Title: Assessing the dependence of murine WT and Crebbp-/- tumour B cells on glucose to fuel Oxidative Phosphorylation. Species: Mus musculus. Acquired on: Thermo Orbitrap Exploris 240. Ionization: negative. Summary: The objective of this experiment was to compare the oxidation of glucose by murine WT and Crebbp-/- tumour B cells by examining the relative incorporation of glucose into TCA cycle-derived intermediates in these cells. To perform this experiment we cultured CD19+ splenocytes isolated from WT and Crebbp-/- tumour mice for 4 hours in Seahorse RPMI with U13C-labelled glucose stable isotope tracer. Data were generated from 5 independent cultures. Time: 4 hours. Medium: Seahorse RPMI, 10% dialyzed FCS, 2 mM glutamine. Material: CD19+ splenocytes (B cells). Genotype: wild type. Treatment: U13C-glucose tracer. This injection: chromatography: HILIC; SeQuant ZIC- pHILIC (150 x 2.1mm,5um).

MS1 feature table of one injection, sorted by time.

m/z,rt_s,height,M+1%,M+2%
96.960,548,2.0e5,-,-
523.999,548,1.9e5,-,-
394.846,548,1.8e5,-,-
165.058,548,1.1e5,-,-
288.997,548,7.2e4,-,-
307.007,548,6.9e4,-,-
457.888,548,6.4e4,-,-
531.919,549,6.6e5,-,-
197.895,549,5.8e5,-,-
178.884,549,4.6e5,-,-
433.942,549,3.9e5,-,-
555.865,549,1.8e5,-,-
651.879,549,1.6e5,-,-
749.856,549,1.3e5,-,-
194.939,549,1.2e5,-,-
751.818,549,1.0e5,-,-
621.976,549,8.4e4,-,-
409.145,549,6.9e4,-,-
423.161,549,5.7e4,-,-
103.040,549,4.4e4,-,-
92.022,549,4.0e4,-,-
629.896,550,4.5e5,-,-
727.873,550,3.2e5,-,-
825.850,550,1.4e5,-,-
226.929,550,5.8e4,-,-
310.053,550,3.4e4,-,-
226.007,550,3.3e4,-,-
292.933,550,1.2e5,-,-
804.330,550,1.1e5,-,-
816.302,550,8.2e4,-,-
397.890,550,6.7e4,-,-
642.092,550,6.6e4,-,-
391.905,550,3.6e4,-,-
155.045,550,3.5e4,-,-
92.035,550,3.3e4,-,-
806.753,551,2.0e5,-,-
316.869,551,2.0e5,-,-
755.341,551,1.3e5,-,-
708.776,551,1.2e5,-,-
73.231,551,7.7e4,-,-
132.946,551,6.0e4,-,-
767.313,551,5.7e4,-,-
853.317,551,5.6e4,-,-
526.834,551,5.2e4,-,-
766.332,551,5.1e4,-,-
782.808,552,5.9e5,-,-
73.030,552,4.2e5,-,-
880.785,552,2.8e5,-,-
496.863,552,2.4e5,-,-
392.904,552,1.9e5,-,-
652.756,552,1.8e5,-,-
889.298,552,1.2e5,-,-
490.881,552,1.2e5,-,-
588.859,552,8.5e4,-,-
686.835,552,7.5e4,-,-
322.045,552,7.5e4,-,-
126.020,552,4.2e4,-,-
76.093,552,4.1e4,-,-
91.022,553,4.7e5,-,-
840.310,553,3.7e5,16,-
298.858,553,2.9e5,-,-
742.333,553,2.4e5,-,-
514.828,553,2.0e5,-,-
176.941,553,1.8e5,-,-
176.931,553,1.8e5,-,-
634.745,553,1.4e5,-,-
512.832,553,1.3e5,-,-
732.722,553,1.3e5,-,-
76.988,553,8.1e4,-,-
495.867,553,6.6e4,-,-
140.977,553,6.5e4,-,-
176.942,553,6.4e4,-,-
693.344,553,5.8e4,-,-
657.824,553,4.6e4,-,-
610.814,553,4.5e4,-,-
280.848,553,4.0e4,-,-
286.010,553,3.5e4,-,-
791.321,554,4.1e5,18,-
182.964,554,3.6e5,-,-
398.886,554,1.9e5,-,-
176.931,554,1.5e5,-,-
292.912,554,1.2e5,-,-
842.787,554,9.0e4,-,-
839.363,554,7.8e4,-,-
176.944,554,4.6e4,-,-
535.787,554,4.3e4,-,-
895.919,554,3.7e4,-,-
202.082,554,3.3e4,-,-
793.799,555,8.5e4,-,-
165.021,555,7.3e4,-,-
790.375,555,6.9e4,-,-
625.934,555,6.5e4,-,-
803.294,555,5.5e4,-,-
817.745,555,5.3e4,-,-
756.783,555,5.1e4,-,-
133.052,555,4.3e4,-,-
173.082,555,4.1e4,-,-
166.016,555,3.8e4,-,-
135.093,556,6.0e5,-,-
804.791,556,1.7e5,-,-
165.058,556,8.4e4,-,-
820.756,556,4.8e4,-,-
154.051,556,4.0e4,-,-
853.778,556,3.2e4,-,-
73.030,557,4.7e5,-,-
292.915,557,1.4e5,-,-
301.006,557,9.1e4,-,-
767.774,557,7.9e4,-,-
854.760,557,6.4e4,-,-
213.077,557,5.0e4,-,-
182.997,557,3.9e4,-,-
342.998,557,3.7e4,-,-
197.082,557,3.5e4,-,-
198.077,557,3.3e4,-,-
140.012,558,2.8e5,-,-
633.764,558,4.3e4,-,-
181.014,558,3.5e4,-,-
194.901,559,4.3e5,-,-
198.893,559,2.3e5,-,-
294.872,559,1.3e5,-,-
805.772,559,7.7e4,-,-
210.012,559,6.5e4,-,-
140.035,559,4.6e4,-,-
827.293,559,4.6e4,-,-
226.108,559,4.4e4,-,-
706.813,560,3.0e5,-,-
750.733,560,1.1e5,-,-
797.942,560,8.1e4,-,-
755.801,560,5.6e4,-,-
636.796,560,5.1e4,-,-
802.348,560,4.8e4,-,-
167.066,560,4.7e4,-,-
187.098,560,4.1e4,-,-
828.735,561,1.3e5,-,-
510.847,561,1.2e5,-,-
699.965,561,1.2e5,-,-
816.763,561,7.0e4,-,-
768.756,561,6.2e4,-,-
826.773,561,6.2e4,-,-
741.386,561,5.2e4,-,-
744.810,561,5.1e4,-,-
136.024,561,4.2e4,-,-
238.977,561,3.5e4,-,-
115.004,562,5.5e5,7,-
608.836,562,4.6e5,-,-
445.053,562,2.0e5,-,-
140.025,562,1.9e5,-,-
624.800,562,1.8e5,-,-
230.991,562,1.5e5,-,-
116.929,562,1.0e5,-,-
722.777,562,8.7e4,-,-
677.780,562,5.5e4,-,-
126.056,562,4.9e4,-,-
726.770,562,4.2e4,-,-
821.888,562,3.6e4,-,-
96.960,563,2.3e5,-,-
628.792,563,6.1e4,-,-
829.718,563,4.7e4,-,-
717.804,563,4.7e4,-,-
738.984,563,3.8e4,-,-
190.016,563,3.3e4,-,-
535.786,563,3.3e4,-,-
165.058,563,9.3e4,-,-
718.786,563,7.6e4,-,-
669.797,563,6.3e4,-,-
602.991,563,4.3e4,-,-
96.957,563,3.4e4,-,-
526.823,564,1.2e5,-,-
728.796,564,1.1e5,-,-
719.768,564,6.0e4,-,-
316.910,564,4.5e4,-,-
512.863,564,4.4e4,-,-
668.815,564,3.4e4,-,-
287.008,564,3.2e4,-,-
779.747,565,7.9e4,-,-
414.886,565,7.6e4,-,-
194.955,565,4.5e4,-,-
642.770,565,4.2e4,-,-
691.758,565,3.6e4,-,-
504.011,566,4.5e5,-,-
601.988,566,4.3e5,-,-
412.870,566,1.4e5,-,-
428.856,566,1.3e5,-,-
423.161,566,7.6e4,-,-
723.911,566,6.4e4,-,-
538.819,566,5.4e4,-,-
554.779,566,5.3e4,-,-
775.758,566,4.1e4,-,-
819.925,567,8.0e4,-,-
579.803,567,4.1e4,-,-
111.045,567,3.6e4,-,-
632.782,568,3.3e5,9,-
96.960,568,3.0e5,-,-
730.759,568,1.9e5,-,-
681.770,568,8.7e4,-,-
744.760,568,5.4e4,-,-
790.737,568,4.2e4,-,-
751.735,568,3.4e4,-,-
207.015,569,5.6e5,-,-
729.776,569,6.9e4,-,-
612.804,569,5.4e4,-,-
674.738,569,4.3e4,-,-
850.717,569,4.0e4,-,-
582.811,569,3.8e4,-,-
688.771,569,3.4e4,-,-
402.968,569,3.2e4,-,-
135.030,570,5.7e5,5,-
432.856,570,3.0e5,-,-
572.790,570,1.2e5,-,-
436.828,570,9.4e4,-,-
304.992,570,6.7e4,-,-
583.793,570,6.4e4,-,-
639.783,570,4.3e4,-,-
593.781,570,3.8e4,-,-
738.743,570,3.7e4,-,-
552.803,570,3.2e4,-,-
534.805,571,3.5e5,6,-
630.818,571,2.1e5,-,-
330.879,571,7.8e4,-,-
518.820,571,6.0e4,-,-
314.893,571,5.8e4,-,-
172.993,571,4.5e4,-,-
620.808,571,4.3e4,-,-
474.813,572,1.4e5,-,-
458.853,572,1.1e5,-,-
152.986,572,7.1e4,-,-
631.800,572,7.0e4,-,-
752.741,572,5.0e4,-,-
680.788,572,4.8e4,-,-
505.015,572,4.7e4,-,-
208.018,572,4.3e4,-,-
512.833,572,4.1e4,-,-
426.914,572,3.9e4,-,-
654.764,573,6.5e4,-,-
307.007,573,4.3e4,-,-
598.786,573,3.9e4,-,-
741.749,573,3.6e4,-,-
304.982,573,3.6e4,-,-
172.000,573,3.6e4,-,-
841.906,573,3.4e4,-,-
577.088,573,3.3e4,-,-
532.841,574,2.6e5,-,-
492.823,574,4.3e4,-,-
570.065,575,9.5e4,-,-
643.944,575,5.5e4,-,-
565.048,575,3.8e4,-,-
669.045,575,3.5e4,-,-
237.902,575,3.3e4,-,-
576.085,576,3.4e5,-,-
721.948,576,1.0e5,-,-
236.984,576,9.7e4,-,-
335.879,576,8.4e4,-,-
378.886,576,5.6e4,-,-
225.999,576,3.2e4,-,-
406.034,576,2.8e5,-,-
568.058,576,1.5e5,37,-
575.081,576,6.8e4,-,-
296.895,576,5.1e4,-,-
481.050,576,5.1e4,-,-
437.177,576,4.8e4,-,-
843.870,576,4.2e4,-,-
225.044,576,3.2e4,-,-
73.030,577,4.7e5,-,-
428.847,577,1.2e5,-,-
594.771,577,3.5e4,-,-
454.838,578,2.1e5,-,-
330.870,578,1.1e5,-,-
666.758,578,5.8e4,-,-
450.838,578,3.2e4,-,-
646.782,579,4.9e4,-,-
178.884,580,6.5e5,-,-
745.892,580,5.1e4,-,-
672.774,580,3.9e4,-,-
407.038,580,3.5e4,-,-
652.801,581,5.3e4,-,-
545.968,581,4.4e4,-,-
198.918,582,2.8e5,-,-
623.970,582,1.3e5,-,-
743.930,582,4.2e4,-,-
214.883,582,3.3e4,-,-
570.788,582,3.3e4,-,-
194.901,583,5.6e5,-,-
272.883,583,5.2e5,-,-
354.838,583,5.0e5,13,-
198.893,583,3.1e5,-,-
195.906,583,2.7e5,-,-
123.946,583,2.2e5,-,-
352.850,583,2.1e5,-,-
185.902,583,1.4e5,-,-
294.826,583,1.3e5,-,-
273.883,583,1.1e5,-,-
350.860,583,1.1e5,-,-
294.872,583,1.1e5,-,-
443.812,583,1.0e5,-,-
192.911,583,9.9e4,-,-
272.878,583,7.2e4,-,-
276.870,583,6.1e4,-,-
465.794,583,5.2e4,-,-
434.805,583,5.1e4,-,-
176.890,583,4.6e4,-,-
390.868,583,4.3e4,-,-
362.051,584,7.9e4,-,-
406.005,584,5.3e4,-,-
280.910,584,4.9e4,-,-
568.780,584,3.8e4,-,-
500.972,585,1.1e5,-,-
403.998,585,7.4e4,-,-
574.797,585,6.9e4,-,-
554.823,585,6.6e4,-,-
405.001,585,5.1e4,-,-
275.872,586,2.3e5,-,-
532.829,586,4.8e4,-,-
239.060,586,4.3e4,-,-
434.864,587,2.4e5,-,-
232.902,587,6.2e4,-,-
476.820,587,6.1e4,-,-
548.805,587,5.4e4,-,-
454.813,587,3.8e4,-,-
472.823,587,3.2e4,-,-
236.903,588,5.6e5,-,-
402.995,588,5.0e5,-,-
394.846,588,3.6e5,-,-
408.012,588,2.3e5,-,-
525.993,588,1.6e5,-,-
198.992,588,4.7e4,-,-
297.153,588,4.3e4,-,-
352.861,588,3.4e4,-,-
396.843,588,3.3e4,-,-
96.960,589,5.1e5,-,-
450.829,589,7.3e4,-,-
310.053,589,4.4e4,-,-
259.022,589,4.2e4,-,-
315.880,589,6.9e4,-,-
356.999,589,5.4e4,-,-
200.943,589,4.0e4,-,-
265.043,589,3.7e4,-,-
356.861,590,1.6e5,-,-
395.846,590,3.8e4,-,-
352.890,591,2.2e5,-,-
294.906,591,5.7e4,-,-
414.858,591,3.5e4,-,-
184.986,592,1.0e5,-,-
187.996,592,1.0e5,-,-
272.924,592,6.4e4,-,-
256.917,592,5.1e4,-,-
168.981,593,1.5e5,-,-
701.942,593,4.5e4,-,-
255.913,594,1.3e5,-,-
392.857,594,8.8e4,-,-
374.847,594,8.6e4,-,-
256.910,594,8.0e4,-,-
412.857,594,4.5e4,-,-
466.001,594,3.5e4,-,-
314.880,595,6.6e5,-,-
511.005,595,2.4e5,-,-
332.891,595,1.1e5,-,-
296.869,595,9.9e4,-,-
625.948,595,9.8e4,-,-
165.058,595,8.9e4,-,-
507.994,595,6.6e4,-,-
316.877,595,5.6e4,-,-
645.953,595,4.0e4,-,-
116.929,596,1.8e5,-,-
603.966,596,1.4e5,-,-
527.958,596,1.1e5,22,-
456.846,596,6.2e4,-,-
180.981,596,5.0e4,-,-
410.868,596,4.9e4,-,-
336.888,597,2.0e5,-,-
232.893,597,9.8e4,-,-
723.925,597,5.2e4,-,-
314.961,597,5.0e4,-,-
547.975,597,5.0e4,-,-
263.475,597,4.3e4,-,-
358.887,598,5.2e4,-,-
216.916,598,4.9e4,-,-
608.982,598,3.4e4,-,-
472.811,598,3.3e4,-,-
567.950,598,3.2e4,-,-
576.805,598,3.2e4,-,-
274.872,599,7.0e5,-,-
197.895,599,3.1e5,-,-
272.883,599,2.6e5,-,-
195.906,599,2.1e5,-,-
309.061,599,6.4e4,-,-
512.009,599,5.3e4,-,-
118.952,601,1.7e5,-,-
506.992,601,1.2e5,-,-
195.906,603,5.4e5,-,-
197.895,603,4.3e5,13,-
116.929,603,3.7e5,-,-
352.850,603,2.8e5,-,-
178.884,603,2.5e5,-,-
192.911,603,1.8e5,-,-
275.872,603,1.8e5,-,-
350.860,603,1.6e5,-,-
354.839,603,1.3e5,-,-
198.893,603,9.8e4,-,-
79.957,603,3.9e4,-,-
402.011,604,7.1e4,-,-
